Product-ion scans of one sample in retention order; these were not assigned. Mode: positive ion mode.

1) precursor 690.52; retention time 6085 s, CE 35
504.4818:100 672.6024:98 569.2682:48 319.9363:47 446.3560:42 673.3046:39 653.9864:38 643.6561:37 517.6538:33 371.3498:32 645.5546:31 655.4843:29 265.2287:27 503.5012:25 599.7814:25 587.4958:25 594.5147:23 455.2352:23

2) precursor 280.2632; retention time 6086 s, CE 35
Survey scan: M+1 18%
263.1949:100 245.2293:41 249.0779:8 179.0867:4 165.0845:3 149.0972:2 170.1662:2 156.1957:2 198.1334:2

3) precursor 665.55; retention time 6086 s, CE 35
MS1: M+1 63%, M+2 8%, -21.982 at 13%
521.6245:100 383.3366:51 539.0366:46 609.4579:36 400.8129:14 553.4279:8 552.6273:5 595.2103:3 647.4167:2 559.7523:2 602.4254:2

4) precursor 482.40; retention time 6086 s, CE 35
465.3676:100 283.2209:5 451.1959:2

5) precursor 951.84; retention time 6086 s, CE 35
935.8375:100 749.4336:16 934.0705:15 701.3813:12 905.6741:12 763.4019:10 697.5980:9 430.8123:8 616.0854:5 877.2905:5 919.8990:4 447.5460:3 525.5242:3 433.3900:3 695.6660:3 781.5344:3 951.8370:2 602.1685:2

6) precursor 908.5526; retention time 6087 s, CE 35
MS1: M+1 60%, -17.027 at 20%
891.5230:100 787.2936:50 477.2264:14 397.0876:12 890.8082:12 741.4059:11 595.4465:10 364.9541:8 264.9674:7 328.7500:7 626.5959:7 819.7335:7 836.0167:7 683.2165:6 467.4058:6 301.3567:6 866.9318:6 353.1947:5

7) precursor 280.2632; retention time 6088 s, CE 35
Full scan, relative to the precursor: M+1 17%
245.2916:100 262.7144:34 249.1312:33 165.0527:8 179.1627:7 184.2031:7 128.0912:6 169.9657:5 135.0367:5 149.0976:4 198.1933:4 151.1076:4 161.0912:4 189.2019:4 221.1001:4 156.0743:4 175.1991:3 137.1629:3

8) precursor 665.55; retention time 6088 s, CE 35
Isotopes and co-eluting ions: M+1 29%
521.5368:100 383.4259:37 609.4450:19 539.0656:13 539.7198:9 553.3929:8 608.2950:6 647.5281:6 634.7921:5 561.2220:5 544.9733:3 559.7291:3 440.5197:3 509.2328:3 441.3942:3 535.4276:2

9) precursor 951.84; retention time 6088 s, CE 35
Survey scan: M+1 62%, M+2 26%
935.5002:100 489.4163:55 936.2361:40 765.0585:30 904.0862:28 951.8289:25 796.1483:18 449.3011:13 431.1313:10 900.7681:8 847.6207:8

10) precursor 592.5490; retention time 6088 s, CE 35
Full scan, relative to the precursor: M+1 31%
574.6922:100 575.7098:23 330.3102:14 320.3899:5 313.3704:3 525.2285:3 369.0472:3 518.3336:2 543.0307:2 491.8102:2

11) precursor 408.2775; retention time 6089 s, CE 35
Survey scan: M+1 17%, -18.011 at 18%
377.3151:100 390.2803:52 195.1524:15 354.8879:11 135.0708:11 373.1459:10 391.4149:9 205.0407:8 359.2694:8 156.1394:8 295.2043:7 262.2639:5 287.1488:4 257.0920:3 393.9898:3 313.3760:3 301.1069:2 236.9802:2

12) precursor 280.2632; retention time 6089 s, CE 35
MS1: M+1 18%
263.2692:100 245.1823:50 249.0638:23 179.0104:4 262.1331:4 175.2014:3 210.1865:2 198.2413:2 164.9754:2 135.1046:2

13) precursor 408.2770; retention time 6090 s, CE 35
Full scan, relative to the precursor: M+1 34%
377.2534:100 195.1328:23 372.9004:22 389.8326:21 293.9848:20 390.6635:16 320.2264:14 309.2310:10 393.0407:8 232.9120:8 323.2800:8 391.6907:7 355.3638:6 348.2397:6 183.2291:5 286.2015:5 389.0251:4

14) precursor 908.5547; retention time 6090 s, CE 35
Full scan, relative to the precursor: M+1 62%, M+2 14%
891.5053:100 890.8693:57 787.3060:56 889.7755:21 329.1415:17 873.8905:14 400.9020:11 639.5511:11 850.3264:11 436.3242:11 710.4721:8 415.3566:7 506.3979:7 845.2487:7 627.4517:7 809.3759:6 273.1709:6 638.9397:6

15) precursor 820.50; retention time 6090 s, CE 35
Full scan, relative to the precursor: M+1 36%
803.3303:100 699.2296:70 699.8705:10 595.4095:9 520.9695:9 801.4695:8 353.2130:6 611.0899:5 523.3435:5 373.2555:4 515.3539:4 233.1099:4 309.0063:3 608.1742:3 329.2905:3 714.8782:3 577.3914:3 681.6622:3

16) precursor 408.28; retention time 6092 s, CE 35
377.1677:100 391.2589:38 390.4340:29 194.9680:19 341.2484:12 265.2755:11 343.3470:9 287.1473:9 380.1039:9 373.3120:8 331.6703:7 253.1030:7 359.3109:6 207.1026:6 306.0884:6 367.3676:5 176.9375:5 362.2652:5

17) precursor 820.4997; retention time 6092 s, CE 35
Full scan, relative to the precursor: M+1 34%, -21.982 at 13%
803.3008:100 699.3049:63 329.1505:22 802.3823:21 477.5118:11 611.3241:7 655.4017:6 759.4388:5 784.0479:5 776.9257:5 595.2334:5 711.9489:5 605.5440:4 551.3518:4 295.1019:4 401.3764:4 489.3214:4 706.1826:3

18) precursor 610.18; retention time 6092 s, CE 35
355.1556:100 591.5170:40 267.1286:16 592.5956:10 220.9990:9 577.0335:6 327.3956:5 593.3419:5 281.0470:4 538.9370:3 284.9250:3 370.8931:3 578.4449:3 435.1439:3 561.2910:2 251.1969:2 509.4536:2 392.6815:2

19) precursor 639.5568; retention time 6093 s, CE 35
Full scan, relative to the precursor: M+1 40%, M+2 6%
622.5502:100 611.5717:82 621.7293:82 389.3138:54 406.7599:51 623.3578:47 612.7189:39 591.3135:33 583.9888:19 605.7161:19 407.6924:15 387.3853:14 415.2576:13 319.6547:12 523.2715:12 231.1523:11 369.0100:11 410.2267:11

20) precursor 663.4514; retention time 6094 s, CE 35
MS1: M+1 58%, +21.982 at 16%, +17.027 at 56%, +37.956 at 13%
607.4057:100 551.3777:41 645.5070:4 617.5258:3 493.5848:3 495.1700:2

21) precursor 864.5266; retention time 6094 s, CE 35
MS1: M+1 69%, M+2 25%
847.2562:100 743.2229:94 639.1353:21 315.3925:11 541.0941:11 796.8300:10 803.2607:9 353.3389:8 265.1251:8 653.2635:8 676.4532:8 398.0613:7 814.7136:6 826.0599:6 415.3575:6 572.5263:5 536.2101:4 608.7537:4

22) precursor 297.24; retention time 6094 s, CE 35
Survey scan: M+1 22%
279.2007:100 211.1591:10 261.1940:6 255.2897:4 197.1237:3 135.0438:3 239.1595:3

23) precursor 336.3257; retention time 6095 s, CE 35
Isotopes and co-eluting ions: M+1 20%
319.2361:100 301.3397:43 240.2058:6 277.1705:4 205.2319:3 212.1013:3 259.2578:3 189.0247:3 220.9517:3 179.0266:3 269.0435:3 254.1551:2 207.1485:2 210.1704:2

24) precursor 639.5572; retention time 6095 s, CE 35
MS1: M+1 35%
621.6486:100 622.7141:73 371.3818:35 389.4117:34 370.4250:27 369.3024:26 612.4752:26 611.6406:25 372.4553:22 524.4090:18 283.2497:18 390.3189:16 407.8202:15 623.5298:14 386.6967:12 291.2297:10 268.0920:10 534.1193:10

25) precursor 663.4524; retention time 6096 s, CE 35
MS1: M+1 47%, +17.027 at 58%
607.4026:100 551.3472:48 645.4529:10 495.6660:5 631.2714:5

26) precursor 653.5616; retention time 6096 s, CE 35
635.7436:100 467.5004:33 599.6130:31 401.3287:30 425.4359:26 389.3996:22 265.2145:21 634.9268:18 383.2339:17 453.4094:15 443.2750:13 407.3430:13 471.3419:12 485.0434:12 415.2896:9 607.5491:8 243.1911:8 564.2883:8

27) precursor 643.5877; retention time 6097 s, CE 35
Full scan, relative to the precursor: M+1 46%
626.0510:100 625.2297:73 600.3431:42 572.9078:32 597.4353:30 434.0837:27 612.3620:19 406.9030:17 534.8723:13 433.2388:12 615.2477:12 475.2379:11 575.8849:11 567.7578:11 248.8449:11 288.1859:11 517.3691:10 580.8843:10

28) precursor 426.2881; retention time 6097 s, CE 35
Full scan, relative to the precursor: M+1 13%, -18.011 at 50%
408.3285:100 281.1200:21 409.1149:20 377.3094:15 339.1003:11 364.4127:10 241.2296:10 267.3322:10 224.9463:10 358.8515:10 391.2302:8 392.4778:8 393.2342:7 385.3665:7 373.0974:7 233.1057:7 129.0318:6 173.0667:6

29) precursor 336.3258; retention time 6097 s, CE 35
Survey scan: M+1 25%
319.3274:100 301.2409:32 226.2520:6 212.1669:3 240.0863:3 170.1298:3 210.1069:2 184.0895:2 179.1172:2

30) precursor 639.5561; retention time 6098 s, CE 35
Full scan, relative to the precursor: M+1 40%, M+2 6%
389.1656:100 622.5140:72 611.5292:67 621.4011:63 371.2687:54 612.5610:33 369.3283:28 406.7368:23 390.3787:20 584.3812:17 524.5345:13 604.6013:11 345.7922:10 609.7979:10 336.8058:9 430.1666:9 495.5789:9 226.9074:9

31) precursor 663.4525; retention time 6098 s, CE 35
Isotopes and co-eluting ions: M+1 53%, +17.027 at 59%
607.4039:100 551.3166:59 495.4083:5 645.6973:4 552.0269:3 310.2326:3 423.3881:3 347.0377:2 411.4849:2 378.6708:2

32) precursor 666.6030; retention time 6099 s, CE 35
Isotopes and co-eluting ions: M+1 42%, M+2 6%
522.5994:100 648.3192:88 620.6945:46 635.1430:46 554.6035:45 631.3638:42 649.7158:35 647.6964:32 610.3145:30 521.8701:29 383.4409:29 433.4473:22 609.3871:19 577.5733:18 539.6759:15 337.9396:15 394.3599:15 476.5726:15

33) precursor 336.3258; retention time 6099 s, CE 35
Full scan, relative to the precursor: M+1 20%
319.3251:100 226.1712:4 212.1979:4 300.7613:4 240.2878:4 219.2156:3 207.1284:3 193.0705:3 205.2126:3 252.1253:3 266.3296:3 182.1342:3 123.0710:3 280.2967:3 224.2248:2 184.2230:2 114.0676:2

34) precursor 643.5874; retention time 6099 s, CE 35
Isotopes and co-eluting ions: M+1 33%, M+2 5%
625.7067:100 433.3464:80 608.0477:73 573.1008:64 597.9859:49 612.5430:44 457.2217:36 492.3788:36 593.0994:35 518.2751:32 567.8798:31 361.2194:31 585.4332:31 539.4233:25 287.2263:24 211.0081:23 491.4855:21 626.3120:20

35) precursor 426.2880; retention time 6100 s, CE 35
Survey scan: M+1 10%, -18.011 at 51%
408.4092:100 407.2084:20 245.2939:19 395.1764:17 252.9429:16 263.3206:13 310.9055:10 359.1889:10 250.1115:9 339.2870:8 212.9815:8 171.1853:8 391.1927:8 305.2577:7 173.0764:7 356.2933:7 390.2398:7 341.2425:7

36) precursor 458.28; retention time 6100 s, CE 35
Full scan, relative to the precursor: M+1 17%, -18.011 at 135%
439.7908:100 440.7414:87 409.1085:52 391.1603:36 351.0978:27 207.0957:22 335.9051:21 389.1037:19 314.8542:19 309.3297:18 411.1488:17 394.9533:16 205.1987:15 415.4005:14 427.3521:14 404.6581:14 373.1076:13 148.0145:13

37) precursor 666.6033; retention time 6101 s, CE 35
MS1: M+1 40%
648.5007:100 610.3829:91 649.7253:79 606.5970:63 383.4258:58 596.2955:50 521.8716:48 635.0091:47 571.5471:46 647.7203:43 471.7514:40 617.3090:40 552.3612:39 464.3576:39 625.3697:38 457.4765:34 522.5309:32 523.5568:32

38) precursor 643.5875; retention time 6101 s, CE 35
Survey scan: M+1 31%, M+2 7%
626.3860:100 625.5178:48 434.2211:33 279.2525:23 568.5038:21 329.0872:20 597.7031:19 490.9323:18 623.3974:17 507.4501:14 606.9991:14 510.5362:13 252.2173:13 615.5031:10 556.6595:10 571.0651:10 451.5085:9 584.6359:9

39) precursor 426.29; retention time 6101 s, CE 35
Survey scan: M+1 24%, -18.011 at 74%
408.2057:100 325.3453:66 409.2569:51 335.3619:32 173.1346:27 271.0898:27 122.9145:25 339.3251:22 407.3556:21 379.4581:20 189.0475:11 377.4473:11 381.3146:10 373.2968:9 357.0704:9 380.1580:7 352.3224:7 355.3257:7

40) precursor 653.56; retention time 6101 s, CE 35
635.5210:100 599.5447:57 383.3787:21 583.2641:18 467.4464:17 597.8563:16 406.8905:16 471.1812:15 566.9594:14 401.1847:13 499.0865:12 430.3137:11 501.7739:10 439.7006:10 389.3676:10 625.5262:10 191.1649:10 481.3265:9

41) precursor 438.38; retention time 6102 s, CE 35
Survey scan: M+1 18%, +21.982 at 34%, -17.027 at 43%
421.2997:100 420.6744:19 407.2069:5 239.1526:5 403.0830:4 389.1179:3 383.2544:2 195.1513:2 373.4478:2 331.7000:2

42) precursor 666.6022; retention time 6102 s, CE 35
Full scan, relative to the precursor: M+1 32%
647.9822:100 648.9129:31 635.6467:26 592.3542:24 555.4026:23 634.4994:16 663.3021:16 629.9536:15 589.4557:14 632.5386:13 605.5327:12 583.9424:11 270.1453:11 564.3347:10 603.5130:10 649.8731:10 631.3881:9 549.6025:9

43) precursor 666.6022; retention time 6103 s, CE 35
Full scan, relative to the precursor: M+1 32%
649.6426:100 631.5424:30 512.2072:27 648.8302:24 650.5044:19 581.6232:18 496.2130:18 624.1302:15 353.0689:14 489.4973:14 632.3544:11 617.5792:11 375.3464:11 423.5217:9 596.7231:8 579.3809:8 446.3962:7 599.4843:7

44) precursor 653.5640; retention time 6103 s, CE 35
635.6885:100 383.3014:37 481.5589:31 401.3458:30 599.6685:18 389.1827:18 411.3799:15 467.7079:13 586.7756:12 597.4450:12 431.3923:9 407.1320:8 635.0641:8 555.0701:8 326.8093:8 443.2926:8 609.3796:8 636.6891:7

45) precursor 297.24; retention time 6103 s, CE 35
279.1792:100 211.1463:13 239.1803:8 261.3272:8 253.3172:7 196.8972:2 243.1973:2

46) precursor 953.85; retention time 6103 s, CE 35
937.7349:100 936.1917:79 697.6925:57 934.6923:35 263.0322:34 687.3027:32 921.7623:31 803.5616:29 832.1739:26 702.2065:25 510.1816:25 874.9263:23 330.2941:23 938.4280:21 311.0464:20 492.2462:16 482.1545:16 918.7153:15

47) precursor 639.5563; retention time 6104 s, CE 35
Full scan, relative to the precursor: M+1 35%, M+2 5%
621.5656:100 389.3331:95 611.5110:71 371.2429:49 563.5867:19 536.3345:14 303.2303:13 387.2565:12 608.4879:12 541.7789:12 369.1357:11 359.3844:10 467.4426:10 287.2628:10 452.2310:9 594.5990:8 267.0473:7 562.6061:7

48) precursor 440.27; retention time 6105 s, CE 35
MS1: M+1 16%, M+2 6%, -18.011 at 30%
421.8073:100 423.3446:40 171.0740:10 378.1089:9 303.0884:9 160.9369:8 409.1656:8 370.3489:8 135.0080:8 394.0822:8 387.1164:6 349.1123:6 396.0094:6 185.0801:5 259.3086:5 382.4632:5 391.2430:5 130.8990:5

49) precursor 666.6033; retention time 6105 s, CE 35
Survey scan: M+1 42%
649.5251:100 621.3766:14 553.8260:12 469.4238:12 497.6993:10 625.7016:10 618.3873:9 594.5843:8 373.4102:8 522.8217:8 636.6046:8 384.4547:8 533.7894:8 611.2701:8 461.2471:7 558.1743:7 631.3574:7 372.4188:6

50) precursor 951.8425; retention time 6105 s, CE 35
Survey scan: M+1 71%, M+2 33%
937.9871:100 935.9890:94 937.0801:89 702.8491:36 832.3470:24 476.8771:22 536.2600:18 420.3799:17 432.2012:17 389.0429:16 831.7447:15 823.4083:11 497.2429:11 921.4559:11 490.4982:10 758.3547:10 725.2853:9 793.0776:9

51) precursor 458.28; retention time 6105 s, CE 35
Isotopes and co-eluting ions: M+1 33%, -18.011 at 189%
441.3186:100 440.2914:57 439.4576:51 409.0446:29 427.1180:23 205.0396:18 423.3814:17 405.1745:16 391.0596:15 386.9126:11 426.0445:11 206.9554:8 394.9773:8 371.3317:8 401.3898:8 353.4174:8 349.1041:8 301.1252:7

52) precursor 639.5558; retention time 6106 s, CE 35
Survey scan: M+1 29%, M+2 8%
621.6174:100 611.5866:73 389.3088:69 371.4205:42 369.3997:25 387.1934:24 620.9142:21 511.2977:8 406.7668:7 359.0347:7 590.4033:6 434.0977:6 312.2029:6 255.0968:6 187.2316:6 592.6880:5 608.4500:5 215.1503:4

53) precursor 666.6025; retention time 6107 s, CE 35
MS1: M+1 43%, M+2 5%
649.4963:100 618.5787:70 337.3794:49 621.6086:45 443.5016:45 350.7680:43 604.0963:40 325.0504:38 399.4760:38 631.5655:34 385.3707:31 596.8772:26 632.8029:25 581.6294:25 522.4926:24 567.2717:24 425.2787:23 625.4630:22

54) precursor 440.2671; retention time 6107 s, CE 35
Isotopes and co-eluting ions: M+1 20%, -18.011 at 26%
422.2779:100 421.2077:15 390.9983:15 409.2698:12 423.2867:11 369.4392:10 345.1055:10 196.8800:8 373.4249:7 429.3577:6 129.0648:6 381.3463:6 404.9904:5 240.2692:5 370.3421:5 238.9965:5 262.8175:5 213.0938:5

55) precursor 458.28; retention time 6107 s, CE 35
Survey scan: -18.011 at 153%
441.2720:100 440.1571:92 427.3629:59 409.2875:36 439.1564:35 391.2581:19 280.9948:18 385.2924:17 423.4586:15 186.9009:13 411.3770:13 405.0963:13 371.0528:13 370.1713:12 217.0016:12 345.2530:10 138.0533:10 277.3195:9

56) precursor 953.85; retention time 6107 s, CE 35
936.3196:100 640.3066:52 683.5565:38 831.6600:36 938.0146:33 743.3572:26 851.5660:23 749.1957:22 803.2924:20 868.0938:20 725.4995:17 674.5703:16 523.5327:15 330.3474:15 937.3865:12 835.2422:12 726.1857:12 382.0939:11

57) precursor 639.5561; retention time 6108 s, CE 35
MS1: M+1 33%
621.4671:100 611.6264:59 389.3897:39 371.4506:38 369.3447:15 407.1638:12 387.2485:10 249.2493:7 373.0427:5 608.3188:4 583.3220:4 575.4088:3 204.9208:3 409.3331:3 527.0132:3 406.2983:3 399.9536:3 411.8412:3

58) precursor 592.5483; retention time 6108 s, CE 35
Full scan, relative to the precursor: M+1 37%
574.6635:100 575.6296:21 313.1901:4 295.0070:2

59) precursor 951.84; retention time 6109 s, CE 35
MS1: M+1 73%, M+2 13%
935.8382:100 701.5244:11 431.1362:10 697.5863:9 891.5674:8 936.4507:6 545.2407:6 433.4923:6 682.9722:5 933.6089:5 935.1801:4 893.5838:4 551.6396:4 902.0834:4 880.5576:3 665.8923:3 668.0698:3 922.7682:2

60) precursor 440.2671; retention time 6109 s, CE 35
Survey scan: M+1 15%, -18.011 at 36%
422.3139:100 423.3915:50 353.8011:36 409.3634:27 404.8262:24 391.1697:24 384.2315:22 403.8733:18 191.0868:17 210.8970:14 246.1726:14 397.3994:13 171.1915:13 147.1119:10 150.9622:10 298.1653:10 261.2885:9 386.9898:9

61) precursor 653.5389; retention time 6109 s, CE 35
635.5474:100 481.5669:47 383.3093:40 499.1345:23 599.5311:21 443.5322:21 618.3644:15 425.3947:15 265.2985:13 389.3459:13 429.2337:13 636.5366:12 403.4277:12 407.0786:11 401.3492:10 471.5119:10 247.0513:10 369.2725:10

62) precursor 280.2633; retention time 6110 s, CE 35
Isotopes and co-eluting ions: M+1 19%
263.1428:100 245.1901:40 249.0195:10 184.1092:3 179.1678:3 165.0736:3 149.1431:3 151.1105:2 198.1966:2 175.1656:2

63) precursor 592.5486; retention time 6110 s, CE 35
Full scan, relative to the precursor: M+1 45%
574.6426:100 575.6663:21 330.2556:9 557.2742:3 295.3604:2

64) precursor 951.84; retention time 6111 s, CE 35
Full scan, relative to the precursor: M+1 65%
935.7725:100 431.0810:20 936.5012:11 779.4113:10 934.3701:5 749.5673:5 845.5379:4 933.4416:4 896.9852:4 447.3916:4 725.5486:4 536.0256:3 643.5024:3 392.9101:3 697.5790:3 807.6531:2 769.9288:2 823.0219:2

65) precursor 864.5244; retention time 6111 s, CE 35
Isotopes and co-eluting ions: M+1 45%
847.4011:100 743.3275:62 846.7418:17 477.3378:13 329.2729:12 639.3837:11 505.1644:8 832.6494:8 611.3237:8 656.4017:7 317.1640:7 461.2123:6 397.2101:5 609.0635:5 371.2019:5 803.4841:4 790.8923:3 453.3916:3

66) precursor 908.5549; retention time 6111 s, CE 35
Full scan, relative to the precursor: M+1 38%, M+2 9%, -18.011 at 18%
890.9146:100 891.6262:70 838.6309:24 549.4039:18 730.8975:18 877.8660:18 375.0178:18 683.3484:15 694.7274:12 889.7518:11 281.3313:11 681.4398:11 787.0214:10 743.7646:9 671.4058:9 489.6733:9 447.2651:8 700.1232:8

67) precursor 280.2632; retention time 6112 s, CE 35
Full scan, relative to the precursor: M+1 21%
263.1489:100 245.2799:48 248.9878:11 184.1381:5 164.9813:4 170.1904:3 178.9917:3 203.2086:3 189.2225:3 198.0499:3 135.0571:2 151.1156:2 224.1228:2

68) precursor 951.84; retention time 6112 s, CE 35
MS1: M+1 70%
936.0731:100 916.7867:20 935.4423:19 431.1655:13 695.8160:9 891.6572:4 612.3024:4 900.1727:4 763.2734:4 765.7576:3 933.1848:3 701.3179:3 708.4597:2 417.0605:2 697.6774:2

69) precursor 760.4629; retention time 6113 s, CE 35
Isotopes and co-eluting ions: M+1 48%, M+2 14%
743.3961:100 639.2817:10 742.7823:10 741.8925:10 655.5642:9 725.2079:7 373.3406:7 461.0303:6 491.1679:6 295.2739:5 698.9232:5 728.8415:5 419.4637:4 397.0499:4 464.1933:3 551.6260:3 639.8882:3 507.3395:3

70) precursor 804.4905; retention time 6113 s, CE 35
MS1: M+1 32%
787.2763:100 683.4492:17 372.9652:13 785.4142:12 787.9287:10 682.8462:9 286.9307:9 417.0714:9 295.2780:6 309.2521:6 488.7611:6 549.2285:5 234.9344:5 478.9372:5 571.0227:5 498.9068:5 611.3505:4 630.9601:4

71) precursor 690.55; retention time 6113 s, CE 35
672.5413:100 655.2764:71 569.3450:39 673.5608:37 671.6609:34 518.4210:20 541.4875:20 273.1281:19 662.5813:18 576.9643:17 545.2872:17 546.4997:16 479.2807:16 363.0479:16 654.1025:14 201.2060:14 395.2470:13 579.5082:11

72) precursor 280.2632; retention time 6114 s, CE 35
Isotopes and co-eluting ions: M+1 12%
263.1671:100 245.2731:54 249.1190:10 179.1204:3 163.1434:3 184.1815:3 198.2191:3 151.1408:2 165.1971:2 221.1966:2 135.1188:2 156.0760:2 149.0971:2

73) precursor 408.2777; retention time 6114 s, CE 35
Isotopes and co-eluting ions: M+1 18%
377.3420:100 194.8915:10 373.0905:5 376.7029:5 287.1516:5 341.3591:4 391.4702:4 320.2455:3 305.2955:3 363.2088:2

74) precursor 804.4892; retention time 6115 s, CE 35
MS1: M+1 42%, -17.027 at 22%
787.2841:100 683.5790:12 441.0565:7 785.6467:6 373.2809:5 725.1179:5 295.2814:5 622.3256:4 593.2966:4 567.1667:4 573.7540:4 416.8964:4 511.0566:4 773.2388:3 309.1610:3 767.8011:3 576.5571:3 769.3298:3

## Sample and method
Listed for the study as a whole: food metagenome, blank sample
Instrument: LTQ-FT (Thermo Fisher Scientific)
Sample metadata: food: Yogurt; organism: food metagenome
Project: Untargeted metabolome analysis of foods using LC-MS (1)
